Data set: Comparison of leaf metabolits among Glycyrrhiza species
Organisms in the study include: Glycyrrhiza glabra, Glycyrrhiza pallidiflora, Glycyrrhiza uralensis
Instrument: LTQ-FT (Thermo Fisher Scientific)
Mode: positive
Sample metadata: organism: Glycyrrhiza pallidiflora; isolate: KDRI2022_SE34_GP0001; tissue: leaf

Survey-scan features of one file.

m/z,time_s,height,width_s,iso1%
783.375,2695,2.6e4,9,-
391.190,2695,2.5e4,9,-
283.097,2695,2.2e4,7,-
1067.573,2695,2.0e4,17,120
537.284,2697,7.1e4,15,39
308.002,2697,5.3e4,8,14
1051.546,2697,4.9e4,10,69
537.313,2697,3.3e4,15,20
904.528,2697,2.8e4,13,62
497.305,2697,2.0e4,10,-
871.435,2697,1.9e4,11,67
1029.637,2699,8.9e4,10,53
1123.596,2699,6.3e4,17,78
583.415,2699,6.3e4,8,33
1046.592,2699,4.7e4,10,51
1046.636,2699,3.8e4,10,47
497.295,2699,3.3e4,12,26
353.260,2699,3.2e4,12,-
553.278,2699,2.4e4,13,-
941.527,2699,2.4e4,8,-
455.241,2699,2.3e4,8,35
353.267,2699,2.2e4,17,-
515.304,2699,2.0e4,12,23
235.181,2703,7.1e4,13,-
327.159,2705,4.3e4,8,-
385.118,2707,2.5e4,11,18
925.478,2709,2.0e4,11,31
425.196,2710,3.4e4,26,-
904.528,2714,2.6e4,11,-
540.947,2714,2.1e4,38,-
235.181,2716,7.5e4,51,-
235.177,2716,4.0e4,55,-
380.032,2716,3.7e4,10,-
747.242,2718,5.1e4,11,33
723.208,2718,4.5e4,13,49
725.225,2718,4.3e4,11,46
725.248,2718,3.5e4,11,31
707.249,2718,1.9e4,13,-
1004.617,2723,7.4e4,37,56
235.181,2723,6.8e4,10,-
761.409,2723,4.2e4,13,33
380.032,2723,3.5e4,9,-
761.433,2723,3.3e4,11,-
761.950,2723,2.8e4,9,-
540.613,2723,2.0e4,50,-
442.256,2725,2.9e4,10,-
407.220,2725,2.3e4,10,-
743.438,2725,2.3e4,13,31
407.222,2729,7.8e4,8,27
425.220,2729,3.8e4,9,29
888.534,2729,3.6e4,26,62
866.486,2729,3.4e4,7,73
987.591,2729,3.1e4,37,-
425.228,2729,2.9e4,9,-
1033.507,2731,5.1e4,11,53
447.215,2731,3.0e4,8,37
442.246,2731,2.2e4,11,24
235.181,2736,7.4e4,27,-
861.499,2736,5.5e4,30,49
856.543,2736,3.7e4,28,41
877.494,2737,6.7e4,28,45
872.539,2737,4.8e4,28,47
383.185,2737,3.4e4,6,18
385.201,2737,2.6e4,8,24
379.039,2737,2.1e4,61,-
371.186,2739,2.2e4,9,-
1118.724,2739,2.1e4,141,-
893.488,2743,2.6e4,25,-
1009.572,2745,8.9e4,41,52
425.196,2745,8.9e4,11,34
773.409,2745,4.7e4,9,47
768.454,2745,2.6e4,11,37
1025.567,2745,2.0e4,34,62
380.032,2747,3.7e4,22,16
1020.612,2747,2.9e4,34,57
377.042,2747,2.4e4,25,-
308.001,2756,5.9e4,28,11
339.159,2759,5.4e4,8,25
321.149,2759,3.5e4,9,26
947.434,2759,2.4e4,12,60
411.217,2759,2.2e4,10,-
1023.552,2765,8.4e4,12,49
540.613,2765,2.1e4,28,-
949.555,2768,2.1e4,10,53
1007.557,2770,9.2e4,10,55
1002.601,2770,8.0e4,11,60
235.181,2770,6.8e4,24,-
861.481,2770,2.1e4,13,42
861.499,2771,8.0e4,13,45
856.544,2771,5.9e4,11,38
355.154,2771,2.8e4,8,24
845.504,2775,5.1e4,13,61
840.548,2775,3.4e4,12,66
986.606,2775,2.4e4,10,50
991.561,2775,2.0e4,10,64
875.478,2780,2.6e4,19,63
870.523,2780,2.5e4,15,39
425.196,2781,5.0e4,17,27
775.410,2781,4.1e4,10,20
775.385,2781,4.1e4,11,36
447.215,2781,3.9e4,10,25
425.232,2781,3.4e4,14,-
770.430,2781,3.2e4,11,33
770.455,2781,2.8e4,11,42
731.247,2784,5.5e4,12,46
859.483,2784,4.5e4,22,52
709.232,2784,4.5e4,12,45
854.528,2784,3.4e4,19,-
309.998,2786,4.1e4,24,16
709.252,2786,3.5e4,14,43
709.282,2786,2.0e4,8,31
754.475,2788,6.4e4,11,51
235.181,2788,6.2e4,26,-
380.032,2788,3.7e4,34,-
759.392,2788,3.2e4,11,51
759.416,2788,2.8e4,12,52
377.042,2788,2.2e4,34,-
719.437,2788,2.2e4,11,68
534.364,2795,1.9e4,12,33
773.409,2797,2.5e4,10,-
380.032,2797,2.2e4,7,-
774.413,2797,2.0e4,10,-
235.181,2806,5.6e4,12,-
308.001,2806,5.3e4,29,-
380.032,2806,2.7e4,28,19
877.475,2808,2.8e4,15,39
1049.502,2808,2.0e4,9,68
877.443,2809,4.9e4,15,42
843.488,2809,4.4e4,12,43
872.488,2809,3.1e4,15,43
325.136,2809,2.9e4,11,15
872.520,2809,2.5e4,15,46
235.181,2813,4.8e4,7,-
779.307,2815,3.1e4,25,44
856.495,2817,4.4e4,21,47
405.206,2817,4.3e4,8,15
445.199,2817,3.2e4,12,-
440.243,2817,2.8e4,12,29
757.414,2821,8.6e4,13,33
411.217,2821,6.9e4,6,29
856.525,2821,4.1e4,21,42
752.459,2821,2.0e4,13,34
861.481,2823,9.6e4,21,52
430.736,2823,2.4e4,23,56
861.450,2825,7.8e4,21,55
845.488,2825,3.4e4,22,-
430.749,2825,2.0e4,16,41
846.507,2827,8.5e4,20,-
845.456,2827,3.8e4,20,52
391.191,2829,7.7e4,11,33
846.490,2832,2.8e4,20,37
840.548,2834,6.6e4,22,56
847.510,2834,2.4e4,20,-
763.312,2834,2.1e4,10,57
376.038,2836,7.3e4,14,-
380.032,2844,2.6e4,28,22
411.217,2846,2.5e4,7,-
859.434,2846,2.2e4,30,-
859.483,2848,7.8e4,30,69
859.467,2848,2.1e4,14,56
393.206,2850,4.4e4,12,22
376.038,2851,8.7e4,15,-
353.139,2851,5.6e4,10,19
1019.491,2851,3.6e4,12,61
409.190,2851,3.3e4,10,36
455.181,2851,2.5e4,10,27
815.305,2855,1.9e4,10,42
235.181,2858,5.2e4,7,20
793.323,2858,2.4e4,12,55
389.211,2860,7.4e4,12,39
871.441,2860,6.2e4,8,55
425.233,2860,4.5e4,8,31
407.211,2860,4.3e4,10,29
838.533,2860,3.6e4,28,45
380.032,2860,2.8e4,18,-
1033.507,2861,9.5e4,13,61
376.038,2861,9.1e4,40,21
235.181,2861,6.3e4,82,17
849.411,2861,3.5e4,10,50
849.441,2861,2.5e4,10,48
447.215,2861,2.4e4,12,33
747.430,2863,6.8e4,22,36
854.528,2863,5.8e4,12,42
742.475,2863,4.9e4,22,34
308.001,2864,5.0e4,64,-
763.425,2864,2.1e4,18,47
835.443,2868,4.2e4,12,53
701.273,2868,2.7e4,10,39
375.196,2870,5.1e4,10,37
309.999,2870,2.9e4,7,-
337.144,2870,2.1e4,14,20
411.217,2871,5.2e4,12,33
393.196,2871,3.4e4,12,19
843.471,2871,3.1e4,28,45
393.202,2871,2.4e4,10,-
1019.491,2873,6.7e4,14,61
843.441,2873,3.8e4,29,37
541.371,2873,2.4e4,19,-
986.606,2878,2.3e4,14,49
991.562,2878,2.1e4,15,62
235.181,2880,5.0e4,12,-
857.468,2882,2.2e4,12,44
847.502,2886,6.8e4,33,50
842.548,2886,4.5e4,39,45
863.515,2886,3.1e4,21,46
858.560,2886,2.2e4,20,58
847.472,2889,5.9e4,31,49
842.517,2889,3.9e4,33,52
861.481,2894,7.0e4,11,43
861.449,2894,6.5e4,13,46
856.494,2894,5.6e4,11,43
430.736,2894,2.2e4,11,49
856.526,2896,5.4e4,11,37
380.032,2898,2.0e4,13,-
1123.647,2900,2.2e4,89,-
905.489,2902,6.9e4,22,53
763.312,2904,8.6e4,11,51
627.463,2904,2.3e4,33,-
900.533,2905,4.6e4,20,50
787.500,2911,3.0e4,9,54
840.501,2913,5.7e4,12,56
841.472,2913,4.3e4,16,51
407.221,2913,2.1e4,7,-
308.001,2914,8.2e4,8,15
840.531,2914,5.0e4,13,63
1015.496,2914,3.7e4,8,48
422.739,2914,3.2e4,10,70
1207.652,2914,2.4e4,10,69
429.203,2914,2.0e4,5,-
859.483,2916,6.7e4,10,60
779.456,2916,3.7e4,30,-
377.042,2916,3.4e4,12,14
782.253,2916,2.7e4,8,41
389.211,2916,2.2e4,6,-
422.747,2916,2.2e4,10,78
407.222,2917,6.0e4,9,18
309.998,2919,9.6e4,7,14
235.181,2919,7.7e4,26,-
380.032,2919,5.6e4,22,-
385.139,2919,3.7e4,8,-
429.204,2919,3.4e4,6,38
307.994,2919,3.3e4,50,-
625.276,2919,2.1e4,13,-
653.460,2920,6.2e4,19,41
267.097,2920,4.8e4,14,19
341.179,2920,4.2e4,13,-
323.157,2920,3.1e4,14,-
309.991,2920,2.4e4,50,-
681.343,2922,9.1e4,10,44
341.167,2922,9.0e4,14,30
341.172,2922,6.2e4,14,29
681.312,2922,2.3e4,10,31
285.107,2923,3.6e4,14,10
309.998,2925,8.9e4,5,-
267.100,2925,3.2e4,14,28
285.110,2925,2.2e4,16,16
811.419,2927,6.6e4,23,9
376.035,2927,3.8e4,23,-
799.310,2927,3.5e4,10,52
268.105,2927,2.2e4,10,-
777.328,2929,3.3e4,13,49
747.289,2930,7.2e4,16,37
376.029,2930,4.8e4,50,12
385.139,2930,4.4e4,13,15
311.995,2930,3.4e4,34,-
414.742,2930,2.6e4,10,55
307.998,2930,2.4e4,23,-
647.395,2932,3.8e4,10,33
379.039,2932,2.8e4,40,-
414.749,2932,2.0e4,7,35
414.742,2933,3.6e4,9,41
414.754,2933,2.8e4,12,25
841.472,2933,2.7e4,12,-
824.554,2935,7.0e4,11,45
771.505,2935,6.2e4,9,42
742.475,2935,5.9e4,23,37
235.181,2935,5.5e4,6,-
609.452,2935,3.3e4,9,31
824.537,2935,2.7e4,11,34
824.509,2935,2.6e4,9,43
414.751,2935,2.2e4,14,31
829.531,2935,2.1e4,12,57
1002.601,2936,3.5e4,35,56
1007.556,2941,7.8e4,32,61
609.256,2941,6.4e4,48,42
380.032,2941,6.2e4,9,-
1101.697,2941,4.3e4,35,-
321.149,2943,8.3e4,6,33
707.507,2943,6.3e4,18,47
265.086,2943,2.5e4,15,-
513.261,2944,2.7e4,16,26
339.156,2944,2.7e4,13,34
747.393,2944,2.6e4,23,32
377.208,2944,2.2e4,12,-
789.437,2945,8.5e4,10,54
339.151,2945,4.4e4,13,25
377.202,2945,3.2e4,13,33
1003.496,2945,2.6e4,20,-
321.142,2945,2.2e4,13,28
789.423,2947,2.3e4,10,54
421.731,2947,2.3e4,10,-
843.471,2948,8.4e4,13,31
747.416,2948,2.5e4,18,-
311.995,2948,2.4e4,4,20
843.441,2950,8.4e4,13,40
838.532,2950,4.3e4,15,44
409.201,2950,2.4e4,10,-
991.537,2950,2.2e4,18,-
439.186,2951,1.0e5,20,-
855.383,2951,8.5e4,20,49
380.032,2951,4.4e4,11,-
991.496,2951,2.6e4,22,47
855.365,2951,2.2e4,18,59
667.436,2951,2.1e4,9,-
685.447,2951,2.0e4,11,-
309.999,2953,6.5e4,6,-
1102.700,2956,3.1e4,35,-
986.606,2958,7.6e4,33,-
235.181,2958,4.5e4,11,-
691.404,2959,2.1e4,18,42
987.610,2962,4.5e4,33,27
1123.597,2967,3.7e4,50,70
380.032,2967,2.4e4,14,-
377.042,2967,2.3e4,46,-
235.181,2969,6.4e4,34,-
822.538,2971,3.6e4,14,59
827.477,2974,3.2e4,14,64
827.448,2974,3.0e4,14,61
841.472,2974,2.9e4,13,40
759.430,2978,3.7e4,20,51
380.032,2978,2.2e4,18,-
511.209,2983,4.2e4,7,50
493.329,2985,2.5e4,14,18
367.227,2987,2.4e4,9,-
376.038,2992,7.3e4,13,-
1123.647,2994,2.9e4,100,-
380.033,3004,4.2e4,16,-
311.995,3006,7.0e4,6,15
307.994,3006,6.9e4,8,11
307.998,3006,5.8e4,12,13
540.612,3006,5.0e4,10,96
235.181,3006,4.6e4,16,-
235.177,3006,2.1e4,10,-
311.988,3006,2.0e4,10,-
405.213,3010,4.0e4,8,33
304.646,3010,3.6e4,8,-
405.464,3010,3.1e4,8,-
610.305,3010,2.1e4,12,-
304.633,3014,3.2e4,10,-
405.447,3016,2.0e4,27,-
397.213,3021,2.8e4,10,-
203.097,3021,2.8e4,27,-
553.596,3021,2.1e4,70,-
405.209,3023,2.8e4,32,36
304.641,3025,7.4e4,26,-
1124.649,3027,2.4e4,30,-
818.415,3029,2.4e4,82,84
811.922,3031,6.6e4,52,-
822.411,3031,2.4e4,38,-
305.136,3033,2.1e4,23,-
405.459,3036,2.4e4,79,-
397.212,3040,3.4e4,18,22
405.196,3042,3.0e4,38,-
829.892,3042,2.7e4,45,16
610.298,3042,2.3e4,49,-
305.143,3042,2.2e4,38,-
821.910,3046,4.7e4,44,-
305.136,3057,2.6e4,40,-
811.877,3057,2.0e4,65,-
405.196,3063,3.2e4,21,36
811.904,3063,2.4e4,43,-
405.204,3063,2.2e4,43,-
607.266,3065,4.3e4,23,-
1103.704,3065,3.4e4,173,-
631.264,3065,2.0e4,80,-
625.276,3072,6.1e4,23,28
304.641,3072,4.6e4,21,51
304.634,3072,4.1e4,23,-
397.212,3072,3.8e4,21,26
308.001,3072,3.3e4,18,-
829.390,3072,2.9e4,43,-
405.208,3072,2.5e4,27,32
832.399,3072,2.2e4,43,-
610.275,3074,6.6e4,125,14
821.408,3074,6.6e4,169,89
553.263,3074,2.1e4,10,-
405.213,3077,4.4e4,9,33
405.460,3077,3.4e4,37,-
203.097,3077,2.9e4,18,-
397.211,3083,2.2e4,12,-
308.001,3085,2.8e4,30,15
405.208,3085,2.6e4,22,-
305.143,3085,2.0e4,71,-
1139.656,3087,2.0e4,10,69
405.447,3100,2.3e4,31,-
811.403,3102,6.1e4,56,-
308.001,3107,2.8e4,15,-
304.634,3109,3.9e4,21,-
397.213,3109,3.7e4,54,27
405.211,3109,2.6e4,8,-
